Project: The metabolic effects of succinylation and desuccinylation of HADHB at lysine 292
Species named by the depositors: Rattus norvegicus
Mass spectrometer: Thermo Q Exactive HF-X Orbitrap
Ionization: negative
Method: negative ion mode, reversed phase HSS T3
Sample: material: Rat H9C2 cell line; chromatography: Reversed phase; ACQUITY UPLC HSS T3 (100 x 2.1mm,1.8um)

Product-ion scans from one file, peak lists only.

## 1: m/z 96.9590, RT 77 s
96.959:29 78.958:100

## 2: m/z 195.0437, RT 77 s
195.043:21 137.130:11 132.038:7 114.026:58 113.020:83 112.014:38 96.968:100 90.026:10 89.054:12 89.020:52 88.047:32 88.014:28 87.040:12 78.958:25

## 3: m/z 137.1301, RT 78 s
137.130:100 108.021:1 93.034:1 91.124:1 78.958:2

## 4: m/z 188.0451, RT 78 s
188.045:7 130.085:100 128.035:33 125.095:16 96.968:24 78.958:15 59.013:4

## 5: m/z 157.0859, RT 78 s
157.085:18 138.914:8 96.968:100 78.958:34 59.013:10

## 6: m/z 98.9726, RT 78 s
81.952:5 80.962:100 79.962:6 78.958:43

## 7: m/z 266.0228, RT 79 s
146.045:8 135.029:100 134.046:12 96.968:49 92.927:8 78.958:13

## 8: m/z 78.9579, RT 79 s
78.958:100

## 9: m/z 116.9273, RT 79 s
116.927:100 100.924:1 99.925:14 73.028:4

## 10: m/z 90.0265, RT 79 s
90.027:100 87.007:20 71.013:29

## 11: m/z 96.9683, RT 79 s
96.968:21 78.958:100

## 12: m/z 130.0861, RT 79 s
130.085:100 84.080:1

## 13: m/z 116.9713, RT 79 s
100.924:6 99.925:100 74.024:5 73.028:36

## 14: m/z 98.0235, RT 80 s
78.958:100

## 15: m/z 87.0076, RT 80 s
87.007:100 72.992:1 59.013:5

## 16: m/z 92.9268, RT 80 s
92.927:100 74.989:1 65.997:1 65.013:7 59.013:3

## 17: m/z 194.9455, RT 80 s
160.842:6 137.130:17 132.036:5 114.026:42 113.020:63 112.014:26 96.968:100 90.026:7 89.054:9 89.020:39 88.047:22 88.014:20 87.041:9 78.958:28

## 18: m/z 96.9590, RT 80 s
96.959:29 78.958:100

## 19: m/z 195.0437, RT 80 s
195.043:15 160.841:6 137.130:16 114.026:40 113.020:58 112.014:25 96.968:100 90.026:7 89.054:8 89.020:37 88.047:21 88.014:20 87.041:8 78.958:26

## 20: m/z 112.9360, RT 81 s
112.936:100 85.028:6 79.956:10 68.994:32 57.034:1

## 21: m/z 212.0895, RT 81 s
131.090:4 130.086:100 96.968:4 92.927:25

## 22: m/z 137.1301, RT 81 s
137.130:100 108.021:1 94.028:1 93.034:1 91.124:1 78.958:1

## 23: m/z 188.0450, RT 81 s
188.045:7 130.086:100 128.035:6 125.096:12 96.968:6 78.958:8

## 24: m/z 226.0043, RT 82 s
226.006:8 169.048:5 168.045:100 168.026:13 163.110:23 162.106:7 124.055:6 96.968:17 78.958:9 74.961:12 59.013:10

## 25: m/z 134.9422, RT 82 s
107.048:6 107.036:19 96.968:7 92.024:100

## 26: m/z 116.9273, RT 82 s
116.927:100 100.925:1 99.925:14 73.029:4

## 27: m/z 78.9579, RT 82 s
78.958:100

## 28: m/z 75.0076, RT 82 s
75.007:100 72.992:6 57.992:1

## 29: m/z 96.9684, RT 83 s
96.968:21 78.958:100

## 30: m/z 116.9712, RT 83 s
100.925:5 99.925:100 74.023:4 73.029:27

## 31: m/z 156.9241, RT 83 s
138.913:9 115.002:4 113.096:4 96.968:100 78.958:33 59.013:16

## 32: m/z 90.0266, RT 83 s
90.027:100 87.007:23 71.013:31 59.984:6 59.013:11

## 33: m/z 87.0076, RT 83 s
87.007:100 72.992:2 60.008:2 59.013:5

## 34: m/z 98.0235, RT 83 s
78.958:100

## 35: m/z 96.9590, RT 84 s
96.959:32 78.958:100

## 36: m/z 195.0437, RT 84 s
195.043:10 176.935:5 160.842:6 137.130:18 114.026:26 113.020:41 112.014:17 96.968:100 89.053:6 89.020:25 88.047:14 88.014:13 87.041:5 78.958:26

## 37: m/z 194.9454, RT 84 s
176.935:5 160.841:7 137.130:19 114.026:29 113.020:43 112.014:18 96.968:100 90.026:5 89.054:6 89.020:25 88.047:15 88.014:13 87.041:5 78.958:26

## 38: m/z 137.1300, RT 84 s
137.130:100 108.021:1 94.029:1 93.034:1 91.124:1 78.958:2

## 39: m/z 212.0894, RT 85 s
131.090:4 130.085:100 96.968:8 92.927:41 78.958:4

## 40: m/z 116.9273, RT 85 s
116.927:100 100.925:1 99.925:15 73.028:3

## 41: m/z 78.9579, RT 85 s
78.958:100

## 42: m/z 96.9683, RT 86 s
96.968:20 78.958:100

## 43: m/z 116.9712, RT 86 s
100.925:5 99.925:100 73.029:19

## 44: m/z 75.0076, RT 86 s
75.007:100 72.992:6 57.992:1

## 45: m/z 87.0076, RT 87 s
87.007:100 68.075:2 59.984:1 59.013:6

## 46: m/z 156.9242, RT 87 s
138.913:9 113.096:4 96.968:100 78.958:34 59.013:18

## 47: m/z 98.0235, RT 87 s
78.958:100

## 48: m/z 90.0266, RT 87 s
90.027:100 87.007:24 71.013:31 59.984:6 59.013:11

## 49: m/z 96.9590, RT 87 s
96.959:36 78.958:100

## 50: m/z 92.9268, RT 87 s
92.927:100 74.990:1 66.017:1 65.997:2 65.013:10 59.013:3

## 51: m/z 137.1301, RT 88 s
137.130:100 120.104:1 109.028:1 108.021:4 99.925:1 94.028:2 93.034:5 91.124:1 78.958:6

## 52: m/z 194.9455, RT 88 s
176.935:4 160.842:7 114.026:24 113.020:33 112.014:15 96.968:100 89.054:5 89.020:21 88.047:13 88.014:10 87.041:4 78.958:26

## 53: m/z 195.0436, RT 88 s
195.043:9 176.935:5 160.842:7 114.026:24 113.020:34 112.014:15 96.968:100 89.054:5 89.020:21 88.047:13 88.014:11 87.041:4 78.958:28

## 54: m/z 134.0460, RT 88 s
134.046:100 107.036:14 92.024:8

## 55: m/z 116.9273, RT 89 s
116.927:100 100.925:1 99.925:15 74.024:1 73.029:1

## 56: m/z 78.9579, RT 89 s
78.958:100

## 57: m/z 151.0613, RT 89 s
151.061:7 136.015:11 123.044:5 122.036:6 108.045:7 108.019:44 107.049:5 92.927:49 59.013:100 50.014:55

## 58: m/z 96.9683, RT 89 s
96.968:20 78.958:100

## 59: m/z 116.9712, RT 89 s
100.925:5 99.925:100 73.029:7

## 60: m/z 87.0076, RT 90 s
87.007:100 63.891:2 59.013:5

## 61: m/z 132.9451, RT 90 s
115.002:4 107.035:100 96.968:13 92.024:21 87.044:4

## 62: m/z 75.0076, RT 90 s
75.007:100 72.992:5 57.992:2

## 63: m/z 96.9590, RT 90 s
96.959:39 78.958:100

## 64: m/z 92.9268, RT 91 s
92.927:100 75.961:1 74.990:3 66.034:1 65.997:2 65.013:15 59.013:5

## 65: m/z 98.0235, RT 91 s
78.958:100

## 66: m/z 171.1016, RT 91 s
171.103:100 153.092:2 127.111:7 127.076:2 125.095:3 115.919:1 112.936:2 109.065:1 99.925:2 99.080:1 96.968:6 89.023:22 78.958:3 59.013:2

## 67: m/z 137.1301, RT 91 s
137.130:100 109.028:1 108.021:6 99.925:1 94.029:2 93.082:1 93.034:9 91.124:1 78.958:9

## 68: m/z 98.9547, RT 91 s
98.955:100 81.952:2 80.962:31 79.962:2 78.958:14 71.013:1 59.013:1

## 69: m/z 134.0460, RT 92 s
134.046:100 107.036:15 92.024:7

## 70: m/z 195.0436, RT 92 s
195.043:9 176.935:5 160.841:6 114.026:23 113.020:32 112.014:14 96.968:100 89.054:5 89.020:20 88.047:12 88.014:11 87.041:4 78.958:27

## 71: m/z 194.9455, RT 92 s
176.935:5 160.841:5 114.026:22 113.020:35 112.014:14 96.968:100 89.054:5 89.020:20 88.047:13 88.014:11 87.041:4 78.958:26

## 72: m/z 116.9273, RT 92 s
116.927:100 100.925:1 99.925:14 73.029:1

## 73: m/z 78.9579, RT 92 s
78.958:100

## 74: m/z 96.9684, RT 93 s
96.968:20 78.958:100

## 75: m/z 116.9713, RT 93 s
100.925:5 99.925:100 73.029:4

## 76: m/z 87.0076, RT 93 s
87.007:100 62.992:2 59.013:6

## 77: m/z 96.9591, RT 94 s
96.959:42 78.958:100

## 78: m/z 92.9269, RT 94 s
92.927:100 76.969:1 75.961:1 74.989:5 66.016:1 65.997:2 65.013:16 59.013:4

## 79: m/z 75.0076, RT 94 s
75.007:100 72.992:5 57.992:2

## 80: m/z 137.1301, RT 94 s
137.130:100 109.028:1 108.021:7 99.925:1 94.029:1 93.082:2 93.034:10 91.124:1 79.956:1 78.958:8

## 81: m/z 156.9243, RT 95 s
138.914:8 115.002:5 113.096:6 96.968:100 78.958:34 75.008:4 59.013:23

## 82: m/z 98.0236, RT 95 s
78.958:100

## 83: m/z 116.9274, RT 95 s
116.927:100 100.925:1 99.925:15

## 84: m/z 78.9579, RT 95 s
78.958:100

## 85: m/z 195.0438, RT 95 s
195.043:9 176.935:5 160.841:7 114.026:26 113.019:37 112.014:17 96.968:100 90.027:4 89.054:6 89.020:25 88.047:14 88.014:13 87.041:5 78.958:26

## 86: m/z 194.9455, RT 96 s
176.935:6 160.841:6 114.026:27 113.021:40 112.014:18 96.968:100 90.027:5 89.054:6 89.020:26 88.047:15 88.014:12 87.041:5 78.958:25

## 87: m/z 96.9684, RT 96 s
96.968:20 78.958:100

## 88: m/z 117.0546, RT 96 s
100.925:5 99.925:100

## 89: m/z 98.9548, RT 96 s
98.955:100 81.952:2 80.962:29 79.962:2 78.958:13 71.012:2

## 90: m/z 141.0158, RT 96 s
59.013:100

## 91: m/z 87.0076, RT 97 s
87.007:100 72.992:2 59.013:6 54.977:2
